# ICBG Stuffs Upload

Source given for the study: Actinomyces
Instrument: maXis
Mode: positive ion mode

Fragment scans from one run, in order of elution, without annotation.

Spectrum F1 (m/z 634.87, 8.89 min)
[71.02,16.9%]
[71.22,21.9%]
[100.11,25.7%]
[112.50,22.4%]
[117.03,16.9%]
[145.79,16.9%]
[150.15,15.6%]
[152.15,18.1%]
[158.97,62.9%]
[172.46,19.0%]
[215.29,19.0%]
[226.95,100.0%]
[228.95,17.3%]
[283.27,17.3%]
[294.94,19.4%]
[323.14,21.5%]
[326.19,20.3%]
[368.83,18.6%]
[474.89,17.7%]
[488.85,19.8%]
[609.40,22.4%]
[610.42,20.7%]

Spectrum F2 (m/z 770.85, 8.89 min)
[78.82,11.7%]
[107.97,10.6%]
[139.29,9.9%]
[158.96,62.7%]
[165.14,9.9%]
[198.09,9.9%]
[226.95,100.0%]
[232.11,11.5%]
[294.94,10.2%]
[362.93,25.7%]
[364.95,11.5%]
[371.17,9.9%]
[390.33,10.2%]
[394.82,13.3%]
[430.94,14.7%]
[448.99,9.9%]
[742.89,10.4%]
[759.75,11.3%]
[767.72,12.6%]
[768.64,14.4%]
[768.73,14.7%]
[768.77,12.0%]

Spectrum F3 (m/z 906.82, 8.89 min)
[100.31,8.4%]
[113.29,9.3%]
[114.84,9.0%]
[158.96,21.7%]
[159.97,7.8%]
[160.99,7.8%]
[216.92,7.6%]
[224.16,7.6%]
[226.95,100.0%]
[227.96,8.6%]
[240.54,7.6%]
[294.95,8.3%]
[352.79,7.6%]
[362.93,22.4%]
[363.93,15.9%]
[379.93,7.5%]
[474.89,7.3%]
[634.88,7.6%]
[709.61,7.8%]
[786.65,7.3%]
[902.60,8.6%]
[903.63,8.4%]

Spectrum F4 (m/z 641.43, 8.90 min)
[226.95,20.8%]
[283.26,20.4%]
[284.26,29.1%]
[285.27,17.0%]
[311.29,24.9%]
[312.30,18.1%]
[357.19,19.6%]
[361.20,15.8%]
[371.16,47.9%]
[372.16,16.6%]
[430.28,21.1%]
[442.83,20.0%]
[489.37,17.7%]
[564.40,20.4%]
[605.38,17.4%]
[606.80,18.5%]
[638.78,21.1%]
[639.15,24.1%]
[639.32,16.6%]
[639.41,24.9%]
[641.33,20.4%]
[641.43,100.0%]

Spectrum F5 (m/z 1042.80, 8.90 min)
[154.80,18.8%]
[158.96,35.7%]
[216.92,19.6%]
[226.25,22.0%]
[226.95,100.0%]
[226.99,18.4%]
[227.95,36.9%]
[362.93,41.6%]
[430.92,84.3%]
[431.92,19.6%]
[495.02,18.4%]
[498.69,18.8%]
[498.90,20.0%]
[566.89,23.5%]
[609.51,21.2%]
[685.42,28.2%]
[741.01,21.2%]
[782.81,22.7%]
[797.31,18.0%]
[859.02,21.2%]
[909.64,20.8%]
[976.40,20.8%]

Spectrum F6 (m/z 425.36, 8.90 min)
[123.04,40.6%]
[148.93,36.5%]
[169.72,66.7%]
[179.96,41.7%]
[208.97,25.0%]
[215.10,50.0%]
[219.57,5.2%]
[222.91,26.0%]
[223.90,26.0%]
[226.73,21.9%]
[234.12,56.2%]
[237.12,28.1%]
[334.34,24.0%]
[420.53,9.4%]
[425.17,40.6%]
[425.36,100.0%]

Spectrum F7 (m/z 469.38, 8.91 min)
[108.79,4.9%]
[120.33,15.8%]
[131.04,9.9%]
[172.12,29.1%]
[200.96,9.9%]
[210.03,12.8%]
[301.21,16.7%]
[329.29,20.2%]
[355.09,19.7%]
[362.71,13.3%]
[401.27,11.3%]
[407.23,17.2%]
[453.64,20.2%]
[467.35,20.7%]
[467.82,21.2%]
[469.30,25.1%]
[469.39,100.0%]
[469.44,5.9%]

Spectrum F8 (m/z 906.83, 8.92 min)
[47.66,9.8%]
[54.06,10.5%]
[81.78,8.3%]
[158.96,36.2%]
[183.00,8.9%]
[217.08,10.0%]
[226.41,8.7%]
[226.88,10.4%]
[226.95,100.0%]
[243.07,9.8%]
[243.94,10.2%]
[294.93,8.3%]
[362.93,29.4%]
[367.21,8.1%]
[412.85,8.7%]
[430.91,21.5%]
[435.19,9.2%]
[457.31,11.5%]
[566.89,10.9%]
[657.55,9.0%]
[718.42,8.3%]
[722.32,8.3%]

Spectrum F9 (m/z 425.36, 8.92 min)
[178.12,33.1%]
[254.32,20.7%]
[265.83,24.8%]
[280.90,22.8%]
[345.17,19.3%]
[371.18,33.8%]
[422.03,20.7%]
[423.19,6.9%]
[423.23,9.7%]
[425.21,33.1%]
[425.35,100.0%]

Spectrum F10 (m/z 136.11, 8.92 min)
[106.07,53.8%]
[120.07,46.2%]
[121.09,92.5%]
[122.09,25.8%]
[122.58,12.9%]
[129.50,18.3%]
[136.11,100.0%]

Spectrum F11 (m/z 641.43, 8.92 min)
[93.40,21.1%]
[133.07,19.4%]
[177.15,20.3%]
[217.55,19.0%]
[226.95,40.1%]
[261.15,23.7%]
[283.27,28.0%]
[311.29,19.4%]
[313.19,20.3%]
[335.86,22.0%]
[350.91,21.6%]
[366.11,18.5%]
[369.09,19.0%]
[370.93,21.6%]
[371.16,23.7%]
[422.86,18.5%]
[604.40,22.4%]
[612.40,21.6%]
[621.52,27.6%]
[639.42,26.7%]
[641.43,100.0%]
[641.53,29.7%]

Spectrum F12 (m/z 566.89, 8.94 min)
[56.07,7.0%]
[59.51,6.6%]
[69.46,6.0%]
[156.98,7.0%]
[158.96,100.0%]
[162.94,6.8%]
[164.94,6.6%]
[226.88,6.8%]
[226.95,34.4%]
[227.06,6.2%]
[230.93,6.3%]
[231.10,6.6%]
[252.92,6.8%]
[298.92,10.5%]
[310.32,12.1%]
[323.13,7.6%]
[327.15,6.5%]
[361.20,7.3%]
[512.42,6.3%]
[532.37,6.8%]
[534.31,7.5%]
[565.37,6.3%]

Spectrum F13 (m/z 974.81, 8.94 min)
[64.08,13.7%]
[138.05,12.3%]
[153.03,11.8%]
[158.96,26.0%]
[163.00,11.5%]
[177.09,12.3%]
[179.11,15.3%]
[226.95,100.0%]
[230.93,13.1%]
[244.19,12.6%]
[270.97,12.6%]
[292.66,11.3%]
[362.93,83.6%]
[363.93,12.9%]
[430.91,25.2%]
[476.79,14.5%]
[498.90,12.1%]
[502.18,12.1%]
[532.46,13.1%]
[566.90,27.9%]
[574.37,11.8%]
[974.74,12.3%]

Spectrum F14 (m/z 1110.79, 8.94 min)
[90.98,19.8%]
[111.73,21.0%]
[125.09,18.0%]
[129.60,18.0%]
[131.44,22.1%]
[158.97,28.1%]
[182.37,18.0%]
[221.12,16.9%]
[226.95,100.0%]
[226.98,21.0%]
[362.93,38.9%]
[430.91,36.7%]
[430.96,23.6%]
[465.21,16.9%]
[498.90,62.2%]
[503.33,18.0%]
[566.88,31.5%]
[634.86,18.0%]
[715.81,17.2%]
[885.50,18.3%]
[963.75,18.7%]
[982.76,19.5%]

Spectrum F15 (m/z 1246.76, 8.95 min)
[48.57,27.6%]
[158.96,31.7%]
[204.80,26.9%]
[226.95,100.0%]
[357.17,27.6%]
[360.03,30.3%]
[362.93,60.0%]
[363.92,28.3%]
[406.89,28.3%]
[430.91,74.5%]
[431.92,35.9%]
[498.90,65.5%]
[519.85,32.4%]
[566.89,99.3%]
[567.05,30.3%]
[637.87,30.3%]
[661.40,37.9%]
[702.87,27.6%]
[717.78,36.5%]
[837.22,27.6%]
[908.51,28.3%]
[983.72,27.6%]

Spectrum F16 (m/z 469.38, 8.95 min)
[116.06,50.0%]
[125.09,40.6%]
[132.99,33.0%]
[172.13,48.1%]
[185.92,11.3%]
[187.26,6.6%]
[207.02,14.1%]
[224.53,36.8%]
[262.91,45.3%]
[312.87,34.0%]
[355.07,31.1%]
[403.33,28.3%]
[442.28,23.6%]
[460.61,38.7%]
[467.22,21.7%]
[469.07,19.8%]
[469.38,100.0%]
[469.55,10.4%]
[469.70,13.2%]

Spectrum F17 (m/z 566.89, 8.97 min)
[86.12,17.3%]
[88.40,17.3%]
[90.97,32.9%]
[108.13,24.0%]
[123.08,18.1%]
[148.55,22.4%]
[158.96,100.0%]
[159.87,24.9%]
[160.97,20.3%]
[162.94,18.1%]
[162.95,21.9%]
[175.04,22.8%]
[203.14,19.4%]
[207.77,19.0%]
[211.07,24.5%]
[226.95,98.7%]
[230.94,19.0%]
[298.92,31.6%]
[345.03,18.6%]
[367.91,16.9%]
[372.16,19.4%]
[533.35,19.4%]

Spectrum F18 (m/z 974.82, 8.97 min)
[78.39,8.6%]
[87.08,8.2%]
[122.99,10.0%]
[149.02,10.9%]
[158.96,17.1%]
[191.66,8.4%]
[226.95,100.0%]
[227.95,11.9%]
[294.95,10.0%]
[362.93,26.6%]
[363.93,9.6%]
[430.92,36.2%]
[469.31,8.6%]
[498.91,8.6%]
[504.05,10.0%]
[566.91,10.2%]
[660.80,9.4%]
[674.79,8.4%]
[806.43,8.8%]
[871.76,11.9%]
[941.11,9.6%]
[970.16,8.4%]

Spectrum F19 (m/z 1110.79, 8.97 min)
[135.01,18.2%]
[158.96,34.7%]
[165.09,16.1%]
[226.30,14.8%]
[226.95,100.0%]
[232.67,17.2%]
[294.94,29.9%]
[312.96,23.0%]
[317.69,15.1%]
[362.92,29.6%]
[362.97,14.1%]
[394.79,16.8%]
[430.91,51.9%]
[431.91,14.8%]
[438.43,20.3%]
[475.11,14.1%]
[498.90,15.5%]
[566.90,23.7%]
[827.26,15.8%]
[886.49,14.8%]
[887.49,16.1%]
[909.12,16.8%]

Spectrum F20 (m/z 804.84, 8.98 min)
[90.98,22.4%]
[95.77,27.4%]
[125.87,27.4%]
[130.85,21.9%]
[158.97,41.8%]
[170.97,26.4%]
[226.91,22.9%]
[226.95,100.0%]
[252.88,30.3%]
[259.93,21.9%]
[362.93,23.4%]
[401.26,23.4%]
[409.85,22.4%]
[427.30,25.9%]
[430.93,21.4%]
[502.76,22.9%]
[566.89,21.9%]
[581.43,22.4%]
[697.89,23.4%]
[783.20,24.4%]
[801.51,21.9%]
[802.61,24.9%]

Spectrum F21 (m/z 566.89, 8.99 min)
[77.17,9.6%]
[90.59,9.1%]
[90.97,10.5%]
[94.89,10.7%]
[102.47,12.6%]
[122.59,9.6%]
[135.11,12.6%]
[148.09,12.8%]
[158.97,94.0%]
[163.95,9.1%]
[184.89,10.5%]
[210.91,9.4%]
[226.62,11.0%]
[226.95,100.0%]
[227.95,11.6%]
[233.12,15.3%]
[246.08,9.4%]
[293.15,12.8%]
[501.41,10.5%]
[525.37,12.1%]
[533.33,10.7%]
[564.39,11.9%]

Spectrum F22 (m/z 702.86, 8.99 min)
[63.07,10.2%]
[137.50,9.0%]
[153.05,8.3%]
[158.96,46.1%]
[159.97,10.2%]
[218.92,8.1%]
[226.95,100.0%]
[294.98,8.4%]
[298.94,8.1%]
[311.93,8.1%]
[362.92,12.5%]
[392.86,8.6%]
[459.27,8.6%]
[526.86,8.8%]
[569.30,8.1%]
[589.49,13.6%]
[591.38,12.5%]
[637.56,8.8%]
[683.80,8.8%]
[700.95,8.3%]
[702.48,8.4%]
[702.82,11.5%]

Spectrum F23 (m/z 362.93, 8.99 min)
[90.98,40.8%]
[130.07,40.8%]
[158.96,100.0%]
[226.96,30.6%]
[251.09,47.9%]
[294.14,28.6%]

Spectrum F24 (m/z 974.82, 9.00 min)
[127.64,14.1%]
[152.15,15.2%]
[158.97,27.4%]
[174.29,14.1%]
[175.04,17.5%]
[198.43,13.9%]
[207.12,13.6%]
[220.07,14.1%]
[222.41,18.3%]
[226.95,100.0%]
[244.96,14.4%]
[253.11,15.0%]
[294.95,23.5%]
[298.92,15.2%]
[362.93,60.1%]
[368.30,15.0%]
[430.91,87.3%]
[431.94,18.8%]
[498.91,26.6%]
[637.85,16.9%]
[770.82,21.9%]
[853.90,14.1%]

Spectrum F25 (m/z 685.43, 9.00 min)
[91.31,18.0%]
[158.96,34.7%]
[244.12,19.2%]
[283.28,20.4%]
[288.09,20.0%]
[341.31,21.6%]
[343.12,18.8%]
[376.02,18.8%]
[402.86,18.4%]
[413.30,22.4%]
[458.38,18.4%]
[511.80,18.4%]
[537.17,18.4%]
[596.39,18.0%]
[612.91,20.0%]
[668.78,22.4%]
[682.46,22.4%]
[683.62,34.3%]
[685.34,21.2%]
[685.44,100.0%]
[685.70,20.4%]
[685.79,22.9%]

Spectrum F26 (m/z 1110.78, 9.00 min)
[62.90,17.7%]
[123.04,13.5%]
[134.73,14.7%]
[158.97,17.7%]
[210.32,13.2%]
[226.95,100.0%]
[227.95,23.1%]
[228.95,29.4%]
[294.94,16.8%]
[323.13,17.7%]
[362.92,31.2%]
[430.92,51.7%]
[498.92,24.0%]
[566.88,19.2%]
[571.80,12.6%]
[578.87,12.6%]
[601.54,12.6%]
[610.86,13.2%]
[634.88,32.4%]
[660.88,13.5%]
[1040.17,18.0%]
[1108.33,13.2%]

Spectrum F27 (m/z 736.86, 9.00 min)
[74.36,20.6%]
[134.03,23.7%]
[158.97,46.0%]
[207.96,18.9%]
[211.93,21.5%]
[212.36,25.4%]
[226.95,100.0%]
[227.96,44.7%]
[264.93,21.5%]
[291.16,19.7%]
[294.95,19.7%]
[295.51,20.2%]
[323.13,21.1%]
[362.92,21.9%]
[469.33,22.4%]
[475.38,18.9%]
[660.94,27.6%]
[670.42,27.2%]
[673.30,19.7%]
[678.73,23.7%]
[702.48,21.5%]
[736.49,20.2%]

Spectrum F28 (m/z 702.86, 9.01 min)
[59.76,6.1%]
[90.98,6.3%]
[117.21,6.1%]
[120.23,6.9%]
[123.08,6.4%]
[125.00,6.2%]
[136.60,6.4%]
[141.94,5.9%]
[156.94,6.2%]
[158.97,82.6%]
[159.96,5.7%]
[184.08,5.7%]
[226.95,100.0%]
[263.14,7.3%]
[298.91,9.6%]
[312.90,7.0%]
[334.85,6.2%]
[362.93,10.4%]
[366.90,6.1%]
[377.27,9.1%]
[479.28,8.3%]
[664.95,6.1%]

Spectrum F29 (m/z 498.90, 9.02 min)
[84.50,12.5%]
[90.98,14.1%]
[127.62,13.5%]
[133.57,12.8%]
[140.97,15.5%]
[144.06,13.8%]
[144.93,12.5%]
[157.00,17.8%]
[158.97,100.0%]
[162.95,12.1%]
[164.94,13.1%]
[184.89,16.2%]
[226.95,56.2%]
[230.93,25.9%]
[294.14,13.1%]
[303.19,13.5%]
[386.20,12.5%]
[430.27,15.5%]
[452.30,12.8%]
[456.82,14.5%]
[496.32,12.5%]
[497.27,12.8%]

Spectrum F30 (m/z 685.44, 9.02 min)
[125.65,28.9%]
[136.12,43.7%]
[214.02,35.2%]
[263.16,34.5%]
[275.13,31.7%]
[298.91,30.3%]
[515.38,28.9%]
[592.00,38.7%]
[616.07,33.8%]
[616.33,31.7%]
[623.54,29.6%]
[634.96,31.0%]
[651.70,36.6%]
[664.85,30.3%]
[669.49,32.4%]
[682.45,29.6%]
[683.00,37.3%]
[683.63,28.2%]
[685.44,100.0%]
[685.56,52.1%]
[685.59,31.7%]
[685.70,29.6%]

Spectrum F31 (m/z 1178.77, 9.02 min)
[158.97,49.5%]
[180.93,20.6%]
[226.95,100.0%]
[243.84,24.8%]
[261.16,20.6%]
[294.95,22.9%]
[294.98,21.0%]
[352.89,26.2%]
[362.92,60.7%]
[389.29,25.2%]
[430.91,28.5%]
[498.31,21.5%]
[498.91,24.3%]
[511.33,20.6%]
[530.14,23.4%]
[566.89,53.3%]
[634.79,21.0%]
[634.87,38.3%]
[687.78,20.6%]
[731.78,26.2%]
[834.24,21.5%]
[906.27,21.0%]

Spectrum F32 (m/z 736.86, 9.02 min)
[90.98,37.5%]
[106.04,17.7%]
[109.32,24.6%]
[128.96,18.5%]
[158.96,27.0%]
[163.11,16.5%]
[185.01,17.3%]
[226.95,100.0%]
[243.95,19.4%]
[245.09,20.6%]
[257.08,17.3%]
[280.91,16.9%]
[301.20,18.5%]
[352.83,18.5%]
[362.93,35.9%]
[366.90,17.7%]
[430.92,18.1%]
[525.84,19.8%]
[619.37,19.4%]
[670.46,18.5%]
[702.80,16.5%]
[736.46,21.8%]

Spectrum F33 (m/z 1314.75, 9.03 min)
[158.98,28.9%]
[175.96,25.4%]
[207.63,29.5%]
[209.73,31.2%]
[226.95,100.0%]
[268.96,30.6%]
[362.93,40.5%]
[430.92,26.6%]
[431.93,29.5%]
[477.11,27.7%]
[498.94,41.0%]
[506.87,28.9%]
[566.87,30.1%]
[634.88,30.1%]
[703.53,26.6%]
[770.85,34.1%]
[783.79,26.0%]
[899.18,26.0%]
[919.44,27.7%]
[1016.78,27.7%]
[1021.00,33.0%]
[1200.99,26.0%]

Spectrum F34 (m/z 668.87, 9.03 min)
[123.08,26.5%]
[151.15,25.9%]
[158.96,82.5%]
[192.11,32.5%]
[219.92,31.3%]
[226.95,100.0%]
[240.96,28.9%]
[283.26,33.7%]
[286.10,26.5%]
[291.16,25.9%]
[311.30,24.1%]
[322.98,24.7%]
[353.84,25.9%]
[362.94,34.9%]
[430.91,28.3%]
[457.41,24.7%]
[565.21,30.7%]
[571.52,25.9%]
[609.84,27.7%]
[625.35,27.7%]
[649.11,25.9%]
[668.79,37.4%]

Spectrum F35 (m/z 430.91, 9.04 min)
[68.25,26.6%]
[70.28,34.6%]
[90.97,22.3%]
[92.16,21.8%]
[126.42,19.7%]
[158.96,100.0%]
[191.03,25.5%]
[222.90,25.5%]
[225.40,19.2%]
[226.95,33.5%]
[262.93,11.2%]
[311.30,20.7%]
[313.28,22.3%]
[319.14,16.0%]
[319.18,23.4%]
[327.21,23.4%]
[347.23,15.4%]
[383.30,27.7%]
[429.32,15.4%]
[431.14,22.3%]
[431.24,15.4%]
[431.28,16.0%]

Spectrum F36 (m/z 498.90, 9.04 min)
[63.40,14.3%]
[72.83,14.6%]
[73.67,17.8%]
[81.45,13.2%]
[84.27,12.9%]
[90.98,32.1%]
[124.67,12.9%]
[135.13,15.0%]
[158.96,100.0%]
[159.97,16.4%]
[162.94,17.8%]
[165.23,17.4%]
[184.89,15.0%]
[226.95,76.3%]
[230.92,23.0%]
[252.87,15.0%]
[255.12,15.3%]
[294.95,14.6%]
[366.90,14.3%]
[370.21,14.6%]
[496.33,18.5%]
[496.39,14.6%]

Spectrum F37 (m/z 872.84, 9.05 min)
[112.01,46.9%]
[120.99,45.8%]
[135.01,60.4%]
[158.96,100.0%]
[226.95,55.2%]
[228.95,47.9%]
[249.12,57.3%]
[283.03,49.0%]
[293.12,56.2%]
[312.19,55.2%]
[330.24,50.0%]
[336.92,60.4%]
[372.17,50.0%]
[429.33,49.0%]
[430.95,44.8%]
[441.03,45.8%]
[714.72,51.0%]
[770.86,49.0%]
[852.58,70.8%]
[870.53,56.2%]
[870.70,47.9%]
[872.78,51.0%]

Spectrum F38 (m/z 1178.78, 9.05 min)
[90.97,17.5%]
[118.36,16.8%]
[126.97,19.3%]
[158.96,49.6%]
[226.95,100.0%]
[286.67,22.5%]
[294.93,18.9%]
[316.26,17.1%]
[362.92,20.0%]
[365.98,16.8%]
[430.91,46.4%]
[465.23,18.6%]
[498.90,25.7%]
[566.89,28.6%]
[618.42,16.8%]
[654.06,16.8%]
[679.60,16.4%]
[702.85,18.2%]
[703.88,17.1%]
[798.26,18.9%]
[906.86,16.4%]
[932.70,17.1%]

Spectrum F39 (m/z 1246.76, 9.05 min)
[174.94,14.6%]
[226.95,100.0%]
[270.98,13.0%]
[283.11,10.8%]
[294.94,11.9%]
[362.92,25.2%]
[363.93,11.7%]
[372.18,15.4%]
[410.71,13.5%]
[418.43,14.9%]
[430.91,13.0%]
[431.93,11.7%]
[443.89,10.8%]
[498.91,12.2%]
[499.23,11.9%]
[593.30,12.2%]
[662.25,15.7%]
[702.85,14.9%]
[766.18,11.9%]
[917.80,12.7%]
[979.04,12.2%]
[1139.66,10.8%]

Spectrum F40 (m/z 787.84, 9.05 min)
[139.07,13.3%]
[158.96,25.4%]
[164.08,13.0%]
[184.93,13.3%]
[186.78,12.1%]
[207.74,17.5%]
[216.93,14.2%]
[226.95,100.0%]
[242.92,14.5%]
[243.95,11.5%]
[362.93,28.1%]
[373.16,11.5%]
[379.93,14.2%]
[399.28,12.1%]
[418.35,11.8%]
[513.40,11.8%]
[608.84,13.0%]
[651.49,15.7%]
[753.44,12.7%]
[757.51,16.0%]
[784.79,11.8%]
[787.53,12.7%]

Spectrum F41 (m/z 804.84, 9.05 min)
[73.18,14.2%]
[123.04,13.0%]
[136.05,15.5%]
[137.06,13.0%]
[158.97,30.3%]
[162.94,17.0%]
[163.00,14.6%]
[226.95,100.0%]
[227.95,13.6%]
[230.93,15.8%]
[256.91,13.9%]
[318.98,13.0%]
[362.93,26.9%]
[364.94,13.0%]
[411.75,13.0%]
[430.91,22.0%]
[463.19,16.7%]
[474.72,14.2%]
[498.90,14.6%]
[745.46,13.6%]
[802.56,14.2%]
[804.55,15.5%]

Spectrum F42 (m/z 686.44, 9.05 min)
[158.93,94.3%]
[158.96,72.9%]
[168.04,65.8%]
[200.97,88.6%]
[226.95,71.4%]
[266.21,65.8%]
[277.19,68.6%]
[334.87,68.6%]
[422.58,81.4%]
[430.91,74.3%]
[456.42,70.0%]
[467.25,67.2%]
[483.40,71.4%]
[510.79,67.2%]
[641.42,67.2%]
[663.10,70.0%]
[667.16,100.0%]
[683.45,71.4%]
[683.58,71.4%]
[686.48,75.7%]
[686.56,72.9%]
[686.79,74.3%]

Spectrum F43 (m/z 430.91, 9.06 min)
[90.98,38.1%]
[106.90,16.8%]
[122.45,24.3%]
[157.18,5.4%]
[158.96,100.0%]
[159.13,14.4%]
[159.15,6.9%]
[159.97,15.8%]
[184.88,22.8%]
[188.02,4.5%]
[191.10,11.9%]
[196.00,22.8%]
[226.95,21.8%]
[227.96,17.3%]
[228.65,10.9%]
[230.90,10.4%]
[230.92,24.3%]
[311.30,11.9%]
[326.96,10.9%]
[335.20,12.4%]
[381.18,12.9%]
[431.25,26.7%]

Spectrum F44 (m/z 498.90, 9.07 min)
[51.04,14.0%]
[54.79,13.7%]
[64.34,13.7%]
[75.15,10.9%]
[90.98,16.1%]
[94.43,10.9%]
[119.09,14.6%]
[126.84,11.2%]
[158.96,100.0%]
[162.93,27.6%]
[165.17,15.8%]
[184.90,11.8%]
[226.95,39.5%]
[227.96,13.7%]
[232.11,13.4%]
[277.17,10.6%]
[304.19,15.5%]
[366.37,15.2%]
[366.96,10.9%]
[431.27,14.3%]
[485.41,10.9%]
[496.33,12.7%]

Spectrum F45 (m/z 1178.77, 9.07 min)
[159.03,17.2%]
[170.00,16.9%]
[221.41,17.9%]
[226.95,100.0%]
[328.92,15.2%]
[362.93,50.0%]
[363.95,16.2%]
[413.76,17.2%]
[430.91,20.3%]
[430.99,15.2%]
[498.90,26.9%]
[513.39,17.9%]
[566.88,34.5%]
[568.90,19.7%]
[634.87,21.4%]
[702.85,23.8%]
[767.45,15.5%]
[770.92,15.9%]
[783.77,15.5%]
[839.81,20.0%]
[880.22,21.4%]
[1020.17,15.9%]

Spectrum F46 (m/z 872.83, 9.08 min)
[127.14,25.8%]
[158.96,65.3%]
[158.99,31.7%]
[213.20,31.7%]
[226.95,100.0%]
[294.24,28.1%]
[294.94,29.3%]
[330.25,27.5%]
[335.14,28.1%]
[335.25,26.3%]
[362.92,43.1%]
[366.90,34.1%]
[399.20,26.3%]
[433.92,26.3%]
[442.81,26.3%]
[469.36,28.1%]
[529.96,28.1%]
[567.32,30.5%]
[757.58,27.0%]
[815.76,31.1%]
[839.23,29.3%]
[872.65,25.8%]

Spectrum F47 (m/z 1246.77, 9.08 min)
[209.12,17.9%]
[226.95,100.0%]
[232.89,19.6%]
[249.25,17.1%]
[251.75,18.6%]
[294.93,16.1%]
[327.95,15.0%]
[345.50,14.3%]
[362.92,38.6%]
[430.91,41.8%]
[446.88,16.8%]
[487.24,20.0%]
[498.91,30.0%]
[506.92,17.1%]
[538.93,15.0%]
[566.88,23.6%]
[573.15,14.6%]
[633.08,15.4%]
[634.87,32.9%]
[657.81,22.1%]
[678.89,16.4%]
[770.86,16.1%]

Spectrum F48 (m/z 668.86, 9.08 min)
[89.59,31.2%]
[90.98,25.7%]
[125.09,30.1%]
[158.96,42.1%]
[158.98,28.4%]
[162.94,37.7%]
[179.07,25.1%]
[225.90,27.3%]
[226.95,100.0%]
[230.93,25.1%]
[283.26,25.1%]
[284.27,26.8%]
[294.93,25.7%]
[299.92,32.8%]
[311.29,25.7%]
[348.17,24.0%]
[359.14,26.2%]
[362.92,43.7%]
[599.55,25.7%]
[625.37,27.9%]
[656.04,25.1%]
[665.41,24.6%]

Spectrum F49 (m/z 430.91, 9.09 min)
[90.97,38.0%]
[108.08,16.7%]
[108.61,55.6%]
[158.96,100.0%]
[158.99,60.2%]
[161.27,26.9%]
[184.88,38.0%]
[184.91,42.6%]
[226.94,95.4%]
[226.98,38.0%]
[229.95,14.8%]
[245.11,20.4%]
[311.31,30.6%]
[367.55,13.0%]
[376.32,22.2%]
[397.24,24.1%]
[428.22,32.4%]
[429.33,22.2%]
[431.26,38.9%]

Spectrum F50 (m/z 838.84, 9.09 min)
[81.36,5.0%]
[90.19,5.3%]
[114.49,5.5%]
[122.64,5.2%]
[138.51,5.1%]
[144.94,5.2%]
[158.96,26.9%]
[159.98,5.7%]
[219.21,4.8%]
[226.75,5.6%]
[226.95,100.0%]
[227.83,4.8%]
[294.95,8.2%]
[298.93,5.5%]
[362.92,30.1%]
[363.94,6.5%]
[371.18,4.9%]
[406.92,4.7%]
[430.91,12.3%]
[556.80,6.3%]
[610.75,5.3%]
[838.76,6.4%]

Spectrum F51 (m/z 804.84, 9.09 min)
[66.57,20.0%]
[158.28,22.1%]
[158.96,30.4%]
[158.99,21.3%]
[226.95,100.0%]
[227.96,27.9%]
[242.94,20.4%]
[243.94,20.0%]
[274.10,19.6%]
[301.22,17.9%]
[309.17,22.5%]
[329.29,18.3%]
[362.92,39.6%]
[364.93,22.5%]
[371.15,17.9%]
[420.86,20.4%]
[430.90,45.4%]
[438.88,21.3%]
[498.89,20.4%]
[527.32,20.4%]
[594.82,20.0%]
[750.72,24.6%]

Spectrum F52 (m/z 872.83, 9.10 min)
[100.45,20.3%]
[124.17,25.1%]
[158.96,50.2%]
[212.36,19.8%]
[226.95,100.0%]
[243.93,24.2%]
[275.16,19.8%]
[352.82,29.1%]
[362.92,43.2%]
[379.26,23.4%]
[420.88,23.4%]
[430.90,32.6%]
[437.18,29.1%]
[498.90,38.8%]
[502.89,21.6%]
[534.85,21.1%]
[628.07,22.5%]
[634.87,27.8%]
[672.51,20.3%]
[770.74,20.7%]
[869.73,27.3%]
[870.77,23.8%]

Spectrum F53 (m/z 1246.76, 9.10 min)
[45.95,22.3%]
[158.96,38.6%]
[206.80,21.8%]
[224.68,29.2%]
[226.95,100.0%]
[294.94,29.2%]
[296.00,21.8%]
[353.09,24.8%]
[362.92,90.6%]
[430.91,56.4%]
[463.22,22.3%]
[491.26,24.3%]
[498.91,45.0%]
[537.91,22.8%]
[565.14,23.8%]
[566.89,33.7%]
[567.89,24.3%]
[634.87,40.1%]
[702.85,33.7%]
[702.86,34.6%]
[1176.83,24.3%]
[1208.71,24.8%]

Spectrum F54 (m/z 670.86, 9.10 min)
[47.64,23.4%]
[62.87,23.4%]
[75.47,22.4%]
[88.49,26.6%]
[158.97,100.0%]
[159.97,23.4%]
[160.97,24.0%]
[162.94,21.9%]
[226.95,95.8%]
[251.13,25.0%]
[283.27,27.1%]
[284.85,42.7%]
[294.96,24.0%]
[366.91,24.0%]
[399.29,30.7%]
[420.84,27.6%]
[445.25,22.9%]
[543.42,21.9%]
[585.47,24.5%]
[641.43,21.9%]
[667.12,22.9%]
[670.91,26.0%]

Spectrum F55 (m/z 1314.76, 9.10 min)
[50.84,20.0%]
[96.92,16.9%]
[100.13,17.3%]
[100.28,20.4%]
[158.96,22.0%]
[226.95,100.0%]
[235.13,22.0%]
[294.94,16.1%]
[362.92,65.5%]
[412.89,16.9%]
[430.91,32.5%]
[487.24,21.2%]
[498.88,23.1%]
[566.89,20.0%]
[635.86,23.5%]
[702.86,22.7%]
[704.84,22.4%]
[749.77,16.9%]
[837.42,16.9%]
[979.98,16.9%]
[1208.80,18.8%]
[1267.31,18.0%]

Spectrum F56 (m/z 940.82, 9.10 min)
[212.11,14.4%]
[218.92,14.0%]
[226.95,100.0%]
[227.05,13.7%]
[277.19,16.5%]
[294.93,17.2%]
[327.90,16.1%]
[362.92,23.2%]
[364.92,13.7%]
[364.97,14.4%]
[420.82,14.4%]
[430.91,32.3%]
[447.39,17.5%]
[469.30,14.4%]
[534.65,14.0%]
[566.87,14.7%]
[570.89,15.4%]
[580.78,14.0%]
[625.90,15.4%]
[672.61,14.4%]
[728.81,16.5%]
[798.73,15.4%]

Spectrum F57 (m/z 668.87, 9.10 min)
[87.05,25.4%]
[158.96,79.2%]
[169.17,21.3%]
[201.08,30.0%]
[205.06,23.9%]
[214.70,23.4%]
[226.95,100.0%]
[237.10,20.3%]
[283.26,23.4%]
[311.28,23.4%]
[316.74,22.3%]
[329.25,21.8%]
[352.91,21.8%]
[362.92,22.8%]
[375.18,20.8%]
[397.25,23.9%]
[403.17,24.9%]
[438.26,27.4%]
[560.76,26.9%]
[599.39,26.4%]
[605.42,21.3%]
[668.95,20.8%]

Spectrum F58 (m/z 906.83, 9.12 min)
[58.07,4.9%]
[81.46,5.6%]
[131.44,5.5%]
[158.96,20.8%]
[171.29,4.8%]
[175.53,5.0%]
[193.07,4.9%]
[203.07,5.1%]
[226.95,100.0%]
[227.96,9.4%]
[294.93,7.3%]
[305.31,5.2%]
[362.92,49.4%]
[363.93,7.4%]
[402.64,6.0%]
[430.91,22.9%]
[431.93,8.5%]
[498.91,7.9%]
[499.91,8.8%]
[502.87,5.2%]
[634.87,7.6%]
[702.88,9.6%]

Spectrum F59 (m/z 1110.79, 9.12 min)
[53.41,7.4%]
[85.71,9.5%]
[91.34,8.1%]
[99.91,7.4%]
[152.88,8.2%]
[158.96,13.0%]
[212.83,10.5%]
[226.95,100.0%]
[227.95,8.6%]
[294.93,11.4%]
[301.21,8.7%]
[362.93,18.2%]
[430.91,25.4%]
[474.95,7.3%]
[498.90,28.7%]
[515.93,7.8%]
[566.89,12.4%]
[567.92,10.0%]
[637.93,8.9%]
[702.86,9.4%]
[868.29,9.2%]
[1058.77,9.4%]

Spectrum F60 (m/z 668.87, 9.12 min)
[85.00,16.9%]
[90.98,28.1%]
[97.14,17.3%]
[115.85,16.5%]
[117.09,23.5%]
[121.88,15.8%]
[128.95,15.8%]
[135.01,16.1%]
[158.96,76.2%]
[226.95,100.0%]
[235.13,18.1%]
[272.31,16.5%]
[329.24,25.8%]
[349.18,18.1%]
[362.93,25.0%]
[363.95,16.1%]
[366.93,18.5%]
[431.85,17.3%]
[498.92,16.9%]
[541.48,18.8%]
[601.04,24.2%]
[668.63,20.0%]
